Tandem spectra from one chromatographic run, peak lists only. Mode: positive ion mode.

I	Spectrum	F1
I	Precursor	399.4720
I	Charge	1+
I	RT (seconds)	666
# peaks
[129.0829,3],[199.0519,15],
[255.1613,12],[267.1709,3],
[273.1864,3],[285.2385,3],
[296.2996,10],[299.1559,100],
[300.2029,4],[310.3002,5],
[311.3323,16],[339.2682,3],
[341.2430,6],[353.3925,5],
[357.4141,3],[359.2930,3],
[363.3209,2],[376.3972,11],
[381.2538,20],[382.2846,5]
END

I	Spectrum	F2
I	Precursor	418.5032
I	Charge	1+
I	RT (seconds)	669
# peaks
[98.9758,3],[169.8960,3],
[357.4400,7],[358.3322,3],
[376.4562,100],[377.4594,67]
END

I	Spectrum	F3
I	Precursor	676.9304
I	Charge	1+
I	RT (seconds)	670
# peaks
[356.4338,2],[357.4396,100],
[375.4499,20],[376.4565,20]
END

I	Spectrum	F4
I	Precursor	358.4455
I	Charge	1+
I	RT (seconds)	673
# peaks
[97.0562,16],[106.0191,3],
[123.0752,39],[125.0703,14],
[127.0585,11],[147.1548,9],
[191.2473,6],[194.0885,7],
[198.1583,9],[203.0556,5],
[209.2302,10],[219.2470,5],
[240.2682,14],[263.2329,10],
[269.2191,6],[270.3066,9],
[271.3421,31],[284.1333,18],
[287.1432,17],[299.1464,34],
[300.3711,5],[311.1875,33],
[312.3494,19],[316.3043,31],
[322.2901,15],[339.2515,5],
[340.3197,80],[341.1279,100]
END

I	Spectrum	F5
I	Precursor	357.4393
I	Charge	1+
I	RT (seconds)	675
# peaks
[209.0787,1],[357.4393,100]
END

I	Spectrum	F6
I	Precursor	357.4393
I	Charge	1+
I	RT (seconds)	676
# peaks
[123.0759,19],[123.8575,11],
[125.0508,11],[137.0738,36],
[169.1297,12],[197.0962,10],
[209.1263,49],[211.0262,13],
[227.2435,8],[265.1990,58],
[267.7696,9],[269.2260,23],
[269.9413,8],[279.2126,10],
[283.0777,100],[283.7988,8],
[295.3591,8],[296.2774,21],
[297.1634,30],[298.0539,8],
[301.2263,8],[311.3621,16],
[315.2586,15],[321.2456,10],
[328.1959,13],[339.3423,58],
[340.2029,29],[349.2234,9]
END

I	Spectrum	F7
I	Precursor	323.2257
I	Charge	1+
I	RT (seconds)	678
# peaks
[86.0954,8],[97.1346,5],
[149.0678,8],[154.9136,4],
[163.0997,9],[167.1442,4],
[168.0547,8],[169.0088,9],
[182.1666,13],[191.0628,4],
[208.1319,7],[209.2102,8],
[227.1218,6],[235.0820,4],
[249.2106,9],[261.2637,4],
[263.1618,20],[264.2360,5],
[265.2295,6],[267.2676,4],
[277.1120,12],[279.1868,5],
[281.2236,9],[287.1825,6],
[291.2325,12],[295.0878,6],
[305.0729,100],[306.2000,10]
END

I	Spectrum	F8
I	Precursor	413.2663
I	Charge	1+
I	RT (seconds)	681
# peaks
[170.8371,4],[223.0916,3],
[267.1140,2],[283.2061,3],
[301.1346,100],[302.2792,5],
[313.2533,2],[324.3668,2],
[325.3156,2],[329.3024,2],
[330.2941,7],[353.2934,5],
[355.3488,12],[371.2233,3],
[394.4246,8],[395.3883,18],
[396.3856,6]
END

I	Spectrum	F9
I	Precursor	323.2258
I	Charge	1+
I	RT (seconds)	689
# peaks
[86.1175,11],[108.9510,6],
[123.0931,7],[136.1280,6],
[137.0899,11],[153.1323,7],
[165.0615,11],[169.0524,10],
[182.1888,8],[191.0086,6],
[201.1166,7],[209.1097,9],
[223.2539,10],[224.2287,8],
[225.2104,9],[237.2438,6],
[238.1770,7],[259.1584,8],
[263.0257,13],[265.3017,28],
[274.7965,7],[277.1948,10],
[279.2127,11],[287.3397,16],
[291.2652,6],[304.3031,9],
[305.2370,100],[306.2260,6]
END

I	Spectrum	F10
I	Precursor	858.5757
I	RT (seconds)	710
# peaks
[199.0843,12],[270.8073,10],
[341.3532,12],[475.0715,15],
[522.9252,15],[546.4658,15],
[643.5807,10],[651.5185,15],
[696.5559,15],[760.3722,19],
[770.4743,9],[773.1461,85],
[774.0215,19],[777.0740,11],
[792.1411,11],[794.5759,23],
[795.1956,19],[798.7297,49],
[800.2501,26],[801.3895,22],
[802.4021,100],[803.0883,16],
[813.6884,21],[822.6258,17],
[828.5282,11],[838.3914,15],
[840.4805,69],[841.2757,17]
END

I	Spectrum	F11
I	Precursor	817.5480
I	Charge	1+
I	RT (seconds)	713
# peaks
[219.0782,11],[538.2831,2],
[574.9235,2],[576.1822,100],
[631.0600,6],[632.2037,96],
[688.2521,14],[800.5603,12],
[817.5457,2]
END

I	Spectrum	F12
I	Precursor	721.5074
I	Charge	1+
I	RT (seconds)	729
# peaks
[184.0356,19],[224.8613,14],
[327.1709,22],[503.3060,16],
[531.3480,16],[591.3046,15],
[592.3268,20],[601.3992,16],
[603.3039,15],[613.1750,22],
[619.4807,23],[633.2839,28],
[636.1829,85],[637.1465,100],
[639.7068,31],[645.5122,19],
[658.2675,16],[661.2780,57],
[662.2055,29],[663.4528,79],
[665.4896,26],[675.8642,18],
[677.0292,17],[678.5543,37],
[685.5011,16],[702.9789,44],
[703.5970,60],[704.3731,48]
END

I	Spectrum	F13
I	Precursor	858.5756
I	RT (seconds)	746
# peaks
[219.9912,17],[504.3278,21],
[574.4457,21],[604.2556,18],
[638.5881,21],[654.7340,18],
[673.8704,15],[680.8335,15],
[695.1794,39],[703.1570,28],
[732.0353,19],[761.2150,20],
[770.5097,17],[773.1520,100],
[774.2570,63],[782.3338,15],
[795.0573,41],[798.2161,44],
[799.6945,16],[800.7181,30],
[801.4759,20],[814.2630,36],
[815.3358,27],[823.3011,19],
[838.2294,22],[840.4351,68],
[841.3229,48],[847.0916,25]
END

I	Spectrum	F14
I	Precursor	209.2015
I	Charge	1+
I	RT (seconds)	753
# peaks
[85.0733,3],[100.1069,15],
[111.0665,4],[135.1251,4],
[139.0734,10],[148.9433,71],
[151.0828,12],[153.0842,6],
[163.1676,4],[165.1257,2],
[166.8890,37],[167.8170,3],
[177.0986,3],[181.1375,3],
[182.1071,17],[190.9542,100],
[192.0672,5],[198.9932,3]
END

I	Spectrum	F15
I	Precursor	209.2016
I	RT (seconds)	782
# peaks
[94.9243,3],[98.9812,4],
[112.0731,3],[113.0620,3],
[116.0122,3],[119.0208,9],
[121.0238,3],[124.0447,3],
[125.0188,14],[137.0377,8],
[149.0536,88],[150.0636,3],
[152.1266,7],[153.1140,13],
[160.9906,5],[163.0806,30],
[166.1357,14],[167.0562,49],
[173.8335,3],[177.0610,6],
[180.2094,4],[181.1817,24],
[182.1862,38],[191.0893,100]
END

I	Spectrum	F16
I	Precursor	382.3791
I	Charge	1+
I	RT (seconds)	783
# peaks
[92.9390,5],[94.0407,6],
[97.8887,5],[109.1017,5],
[119.1416,5],[144.1848,6],
[145.9894,5],[183.9911,5],
[278.3052,6],[290.7526,5],
[323.2259,100],[327.0791,10],
[341.2346,17]
END

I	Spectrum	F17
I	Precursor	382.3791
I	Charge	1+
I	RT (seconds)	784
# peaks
[236.1085,2],[240.0966,3],
[265.0478,2],[267.1989,3],
[269.7882,3],[295.2194,6],
[296.9906,11],[297.9286,3],
[299.9352,2],[312.2560,3],
[320.1736,3],[323.1304,100],
[324.1998,8],[326.8772,4],
[336.2569,4],[337.0909,6],
[339.0181,4],[341.2304,3],
[342.8495,2],[345.9324,2],
[347.3250,4],[364.2133,39],
[365.2314,28],[373.3857,3]
END

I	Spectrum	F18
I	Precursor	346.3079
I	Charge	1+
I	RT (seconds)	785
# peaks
[116.9952,15],[117.9830,9],
[121.0574,7],[135.1085,6],
[140.0015,25],[149.0023,12],
[153.1875,3],[182.1625,4],
[186.0305,10],[191.0928,7],
[192.0443,6],[197.9976,6],
[205.8443,28],[208.0790,9],
[223.1238,5],[230.1818,4],
[245.2128,5],[246.1229,12],
[249.9762,4],[270.9987,16],
[286.1721,21],[301.8896,3],
[304.0027,5],[311.2378,18],
[316.7531,12],[318.1897,5],
[328.2833,100],[329.1336,39]
END

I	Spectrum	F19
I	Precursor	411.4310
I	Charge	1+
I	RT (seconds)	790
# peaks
[96.9056,12],[104.0221,14],
[109.1017,20],[142.9417,13],
[143.0645,12],[152.9581,11],
[161.9716,12],[232.8498,13],
[267.8602,12],[351.1308,100],
[352.1326,40],[353.1238,21],
[369.1436,63],[370.1465,38],
[381.3426,11],[387.1487,26],
[388.1591,18],[407.2480,12]
END

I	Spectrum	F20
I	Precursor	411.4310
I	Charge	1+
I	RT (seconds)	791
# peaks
[100.0471,7],[167.1246,6],
[183.1198,11],[189.1660,5],
[197.1511,7],[247.0839,5],
[257.1994,6],[274.2664,5],
[279.1989,8],[313.1857,5],
[325.9778,8],[327.0615,13],
[329.2603,15],[333.3941,5],
[351.1682,78],[352.2664,30],
[353.3321,11],[366.4136,5],
[367.4377,13],[368.4528,5],
[369.1168,43],[373.3123,5],
[375.3611,10],[379.2396,7],
[381.2401,12],[393.2467,100],
[394.2475,38],[395.0863,7]
END

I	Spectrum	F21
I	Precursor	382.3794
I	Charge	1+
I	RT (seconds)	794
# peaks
[162.9037,4],[261.2907,4],
[323.2259,100],[327.0789,8],
[341.2358,16],[350.2852,4],
[364.3326,3]
END

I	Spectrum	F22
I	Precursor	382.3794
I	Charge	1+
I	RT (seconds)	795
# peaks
[155.0889,3],[164.0926,4],
[165.1639,3],[195.1971,3],
[258.2530,2],[278.2073,2],
[281.2416,2],[294.3479,3],
[296.9562,7],[298.1441,3],
[304.2700,2],[312.3599,2],
[321.1741,3],[322.3300,14],
[323.2608,100],[324.2552,5],
[325.1279,2],[327.1857,4],
[330.2476,2],[340.3027,6],
[341.2469,7],[346.3207,5],
[350.2567,2],[359.1577,2],
[364.3208,83],[365.3759,61],
[367.0709,2],[374.4598,3]
END

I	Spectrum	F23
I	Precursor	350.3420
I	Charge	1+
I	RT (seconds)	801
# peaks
[84.0633,8],[109.0410,7],
[111.0197,5],[112.0478,35],
[115.0104,7],[135.0377,12],
[140.0021,5],[144.1413,5],
[154.0894,19],[168.0155,23],
[170.9723,100],[182.1487,43],
[196.0711,31],[210.0585,38],
[218.0816,81],[224.1553,21],
[238.1472,22],[247.1840,40],
[252.2025,12],[265.2794,6],
[266.2335,10],[280.2674,14],
[294.2475,16],[332.2256,10]
END

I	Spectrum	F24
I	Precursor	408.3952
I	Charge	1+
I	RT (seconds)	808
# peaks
[122.1035,44],[155.9681,42],
[164.8447,52],[166.1541,42],
[171.9156,45],[259.8867,52],
[309.9004,46],[322.8177,100],
[336.7404,49],[340.8311,51]
END

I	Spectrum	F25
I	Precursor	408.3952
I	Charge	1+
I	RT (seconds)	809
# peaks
[88.1204,14],[108.9805,18],
[111.0581,10],[138.8937,9],
[277.0238,11],[277.9420,9],
[288.2735,9],[295.2209,19],
[296.2008,13],[320.3092,12],
[321.2405,42],[323.0523,19],
[324.0147,14],[348.0801,20],
[350.0511,23],[362.2777,12],
[363.2321,18],[364.1760,14],
[365.0277,9],[366.0523,17],
[367.1523,32],[372.3098,20],
[373.2348,9],[376.1720,13],
[380.3338,18],[390.2062,100],
[391.2601,85],[400.4402,9]
END

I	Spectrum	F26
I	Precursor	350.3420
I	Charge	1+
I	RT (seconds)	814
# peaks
[86.0714,18],[115.0694,4],
[168.0739,7],[171.0050,100],
[196.1640,5],[199.0703,3],
[212.1715,2],[218.0068,84],
[220.0913,2],[235.1900,2],
[247.1866,5],[271.2510,2],
[287.0207,5],[290.3114,3],
[305.2611,3],[306.8986,3],
[308.3363,4],[318.2837,4],
[332.1927,19],[333.0994,5]
END

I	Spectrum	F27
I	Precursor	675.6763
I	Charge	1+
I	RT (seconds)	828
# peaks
[125.0001,3],[184.0736,100],
[185.0772,28],[186.0779,10]
END

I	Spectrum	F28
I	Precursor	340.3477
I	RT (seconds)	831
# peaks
[97.0504,3],[164.1718,2],
[178.1241,2],[185.1767,2],
[199.2256,2],[213.2312,3],
[227.2659,2],[228.2597,2],
[241.2562,3],[255.1679,2],
[256.3039,3],[269.1707,2],
[270.1955,3],[284.3315,2],
[303.2917,4],[304.2738,15],
[305.2574,45],[322.2983,27],
[323.2880,100]
END

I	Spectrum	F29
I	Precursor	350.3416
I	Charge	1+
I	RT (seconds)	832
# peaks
[86.0510,42],[87.1066,3],
[88.0676,2],[112.0418,4],
[115.1218,5],[142.9775,4],
[144.0840,9],[154.0368,5],
[171.0635,78],[182.2013,12],
[189.0354,3],[196.1664,5],
[218.1920,100],[224.2193,6],
[238.2277,13],[247.2109,6],
[252.2594,4],[264.9870,5],
[265.8977,2],[272.8815,2],
[280.2726,3],[290.2343,3],
[294.3217,3],[308.3644,8],
[315.2056,4],[322.2310,4],
[332.2696,10],[333.3293,3]
END

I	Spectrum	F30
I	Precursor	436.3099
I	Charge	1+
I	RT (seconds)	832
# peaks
[98.9752,4],[376.2890,100],
[394.2996,16],[436.3098,86]
END

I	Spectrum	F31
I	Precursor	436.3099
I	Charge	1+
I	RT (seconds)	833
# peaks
[376.1907,100],[377.1786,15],
[418.3213,8],[419.2292,3],
[427.6666,4]
END

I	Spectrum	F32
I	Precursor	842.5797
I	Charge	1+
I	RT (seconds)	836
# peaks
[284.3109,19],[357.1816,13],
[446.3671,15],[492.8953,14],
[506.2429,19],[535.3438,20],
[542.0725,14],[623.1734,15],
[686.5974,14],[701.5414,12],
[702.4246,16],[712.5298,30],
[728.2655,12],[748.5566,20],
[757.0837,100],[758.0145,14],
[758.9959,14],[766.4243,16],
[782.4949,55],[783.5609,40],
[785.3880,12],[797.9523,14],
[801.0057,23],[806.5071,23],
[812.8127,15],[823.8209,27],
[824.5226,92],[825.4782,18]
END

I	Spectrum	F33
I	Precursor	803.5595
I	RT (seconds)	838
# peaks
[184.0734,28],[198.9275,2],
[203.1944,2],[219.1745,100],
[220.1778,76],[221.1812,15],
[406.2227,2],[431.8620,2],
[461.9112,2],[471.4185,2],
[578.5311,2],[792.3693,2]
END

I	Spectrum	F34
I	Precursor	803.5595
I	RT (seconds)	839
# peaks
[203.0068,7],[204.0220,6],
[219.0586,100],[220.0509,76],
[221.0699,18],[561.2391,2],
[729.3321,4],[730.2928,8],
[784.8288,4],[786.1698,38]
END

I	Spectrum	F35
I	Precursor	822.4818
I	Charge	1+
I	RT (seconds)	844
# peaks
[184.0391,5],[386.2128,3],
[492.8629,2],[510.1428,2],
[518.2624,4],[548.2654,8],
[604.2333,69],[606.6216,2],
[728.3869,2],[737.1945,11],
[751.4628,2],[759.3353,3],
[762.2784,6],[763.4952,6],
[765.3517,2],[766.3396,100],
[778.1098,3],[780.4448,2],
[786.2952,2],[803.8197,8],
[804.5430,24],[805.5039,8]
END

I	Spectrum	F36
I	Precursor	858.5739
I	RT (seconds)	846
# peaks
[422.1225,26],[520.9251,16],
[528.9501,36],[602.5151,14],
[603.6063,16],[604.3832,13],
[640.2537,100],[676.6903,12],
[684.3653,16],[694.5055,15],
[698.7875,16],[710.2582,15],
[713.4302,16],[770.7272,18],
[771.3795,13],[773.4391,22],
[774.0413,24],[776.1786,16],
[798.2160,33],[799.4959,27],
[808.7858,20],[814.3132,23],
[815.2947,37],[822.3783,31],
[832.8994,18],[839.9301,50],
[840.7913,29],[841.5706,31]
END

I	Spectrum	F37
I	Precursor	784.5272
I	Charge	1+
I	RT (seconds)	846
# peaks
[109.0532,3],[133.0864,3],
[148.0079,3],[160.8004,3],
[184.0735,100],[189.0760,3],
[282.8898,3],[309.2786,13],
[357.1448,4],[543.0004,3],
[564.1570,3],[564.9479,3],
[593.9879,3],[784.5282,11]
END

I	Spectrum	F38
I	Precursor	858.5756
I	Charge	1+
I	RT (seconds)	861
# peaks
[520.9593,35],[565.1014,18],
[598.3116,33],[652.2429,24],
[696.4878,19],[727.1436,17],
[728.3375,21],[754.0848,14],
[755.6265,18],[773.2921,100],
[774.2823,79],[776.7021,20],
[786.7255,18],[795.4319,36],
[797.5175,29],[798.3934,57],
[799.2585,41],[800.5507,36],
[811.0828,19],[813.7996,27],
[814.6387,21],[816.2910,15],
[823.5488,30],[826.4716,15],
[839.7539,29],[840.5325,70],
[841.4766,35],[856.8459,20]
END

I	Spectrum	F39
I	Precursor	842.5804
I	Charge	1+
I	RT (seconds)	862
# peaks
[426.3301,13],[441.1757,13],
[454.3094,13],[459.3957,13],
[531.2542,13],[627.3502,22],
[671.3397,12],[687.1652,14],
[706.2196,13],[738.0629,30],
[755.4214,32],[757.0821,72],
[757.9287,86],[769.2740,20],
[774.5779,12],[775.5132,17],
[779.4343,31],[782.6769,18],
[783.5566,48],[784.3890,30],
[793.8959,13],[800.3161,17],
[806.7762,14],[808.5005,27],
[811.6483,45],[816.1118,19],
[824.5350,100],[825.5955,17]
END

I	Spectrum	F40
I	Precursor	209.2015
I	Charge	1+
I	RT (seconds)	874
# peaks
[110.1049,3],[131.0239,3],
[133.0557,3],[139.1324,22],
[149.0685,80],[150.9396,3],
[164.9937,11],[167.0653,37],
[173.2143,6],[177.0025,6],
[181.0345,4],[182.2038,29],
[188.9923,3],[190.9998,100],
[191.9410,27]
END

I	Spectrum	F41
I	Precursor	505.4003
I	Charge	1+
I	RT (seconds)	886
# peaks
[123.0227,8],[209.0050,9],
[225.2812,4],[227.0641,3],
[233.8870,4],[285.1676,5],
[314.2121,4],[321.3698,3],
[351.3923,7],[357.2614,11],
[362.1183,3],[371.0954,4],
[414.6702,4],[417.3386,4],
[421.0431,8],[431.2542,9],
[443.3242,4],[445.2401,10],
[446.1283,4],[447.2040,11],
[448.1482,5],[473.6599,3],
[477.4581,4],[487.2401,46],
[488.5436,14],[491.0538,3],
[496.7710,100],[497.4599,42]
END

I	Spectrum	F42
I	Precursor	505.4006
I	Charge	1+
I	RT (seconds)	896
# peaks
[137.0507,4],[179.0494,3],
[225.0836,4],[253.0512,3],
[265.1764,6],[271.0078,3],
[283.0140,5],[285.0005,5],
[297.1543,4],[341.9934,3],
[349.1428,3],[353.1094,3],
[356.7375,4],[371.2664,3],
[399.7797,3],[417.2046,5],
[420.9018,5],[431.1920,8],
[445.1128,8],[447.2030,10],
[469.2643,6],[471.2146,3],
[473.3080,3],[475.2961,4],
[487.1986,33],[488.1272,12],
[496.8440,100],[498.9527,6]
END

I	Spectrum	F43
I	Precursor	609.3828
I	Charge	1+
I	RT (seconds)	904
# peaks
[195.0321,9],[283.1468,14],
[296.1106,8],[309.2649,10],
[355.2673,13],[363.2741,9],
[371.2177,13],[419.2181,12],
[421.2926,9],[517.1199,8],
[521.4294,22],[524.2149,30],
[525.1603,20],[527.0224,13],
[549.0405,83],[549.8793,20],
[551.3057,53],[552.3354,20],
[553.3221,58],[555.7233,9],
[573.3475,11],[574.4962,10],
[577.7728,11],[590.5775,54],
[591.4919,100],[592.3633,81],
[593.0596,9],[609.3893,36]
END

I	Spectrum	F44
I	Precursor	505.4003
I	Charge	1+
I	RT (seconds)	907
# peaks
[120.9980,2],[196.9330,4],
[210.9931,2],[221.1335,3],
[267.1265,4],[283.0464,5],
[285.1273,4],[357.1356,4],
[371.1781,3],[384.9207,6],
[419.8111,7],[420.9690,6],
[431.2534,9],[443.2801,3],
[445.2129,10],[446.7562,6],
[447.4153,4],[463.3684,4],
[467.1785,5],[469.4211,3],
[471.1201,5],[473.2423,3],
[486.5708,6],[487.4360,29],
[488.2666,14],[493.7869,4],
[496.8580,100],[505.3986,22]
END

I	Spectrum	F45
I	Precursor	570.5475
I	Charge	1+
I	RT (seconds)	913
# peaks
[121.1031,4],[122.9889,4],
[135.1081,9],[137.0873,5],
[149.1467,10],[151.1060,4],
[152.9511,4],[207.2128,4],
[224.1798,3],[225.1398,47],
[226.2285,4],[227.1372,2],
[254.2956,18],[272.2968,100],
[371.2718,33],[478.2917,2],
[485.1290,3],[496.4122,13],
[507.0979,4],[508.2358,3],
[511.4800,4],[512.4000,6],
[514.4194,4],[534.3052,3],
[552.4658,9],[553.3788,30],
[561.7050,4],[562.6035,3]
END

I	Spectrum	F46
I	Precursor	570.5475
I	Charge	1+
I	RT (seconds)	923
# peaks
[121.0659,5],[123.0772,6],
[135.0308,11],[137.0903,6],
[148.9871,6],[153.0553,3],
[158.1385,4],[163.1038,3],
[172.1955,3],[207.1282,4],
[225.1646,55],[254.3016,24],
[271.3353,8],[272.2809,100],
[283.2273,2],[328.3885,16],
[371.2406,8],[496.5927,15],
[514.4134,4],[552.2038,4],
[553.4227,8]
END

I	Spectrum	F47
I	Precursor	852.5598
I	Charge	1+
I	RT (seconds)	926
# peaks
[265.0380,2],[282.9562,100],
[570.4823,37],[592.4678,38],
[610.4174,8],[767.2947,3]
END

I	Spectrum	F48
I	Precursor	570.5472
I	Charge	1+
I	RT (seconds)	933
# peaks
[121.0375,5],[123.0012,5],
[125.0377,3],[134.9564,12],
[137.0225,5],[144.0807,2],
[149.0505,7],[151.0583,3],
[153.0362,4],[158.1079,4],
[163.0558,5],[172.1721,3],
[207.1104,5],[225.1046,51],
[253.1971,2],[254.2250,23],
[271.3060,10],[272.2445,100],
[283.3392,3],[328.2837,18],
[371.2209,7],[496.4615,14],
[513.2189,2],[514.2529,14],
[552.3237,4],[553.3143,7]
END

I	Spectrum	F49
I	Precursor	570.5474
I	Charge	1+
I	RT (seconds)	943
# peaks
[120.9840,3],[123.0283,6],
[125.0168,3],[135.0245,10],
[137.0600,5],[149.0424,6],
[151.0269,4],[153.0889,3],
[158.1326,3],[163.0574,3],
[172.1471,3],[177.1670,2],
[207.1127,6],[225.1348,49],
[254.2611,25],[271.2840,8],
[272.2609,100],[283.2479,3],
[328.3022,14],[371.2612,4],
[496.5270,15],[514.3847,7],
[553.3778,4]
END

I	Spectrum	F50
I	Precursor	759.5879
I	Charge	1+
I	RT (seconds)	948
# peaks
[184.0442,80],[185.0263,19],
[281.1135,24],[282.0687,16],
[314.0931,16],[320.9015,14],
[335.2154,13],[430.0524,26],
[431.0065,13],[475.0930,18],
[487.2792,15],[489.4765,13],
[502.3040,19],[504.1503,19],
[570.4383,54],[573.6136,19],
[574.4987,15],[618.4390,18],
[643.0219,14],[671.4256,12],
[699.4527,32],[700.5088,54],
[701.4534,37],[725.4372,17],
[727.3763,12],[740.6194,33],
[741.5189,100],[742.4703,33]
END

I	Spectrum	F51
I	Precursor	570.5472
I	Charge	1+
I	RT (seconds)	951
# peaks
[120.9661,4],[123.0121,5],
[125.0611,2],[134.9980,13],
[136.9977,5],[149.0458,5],
[151.0734,3],[152.9366,4],
[158.1067,3],[163.0955,4],
[172.1361,3],[207.1500,4],
[225.1213,44],[253.2393,3],
[254.1893,21],[271.2797,8],
[272.2456,100],[328.2788,16],
[496.4655,11],[514.3578,4]
END

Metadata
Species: Homo sapiens
Mass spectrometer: LTQ Velos ETD
Study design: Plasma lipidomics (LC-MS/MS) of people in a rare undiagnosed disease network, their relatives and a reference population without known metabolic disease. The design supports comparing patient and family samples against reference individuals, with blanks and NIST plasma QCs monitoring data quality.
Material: blood plasma
Clinical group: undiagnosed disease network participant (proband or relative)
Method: LC-MS/MS lipidomics positive mode
Study: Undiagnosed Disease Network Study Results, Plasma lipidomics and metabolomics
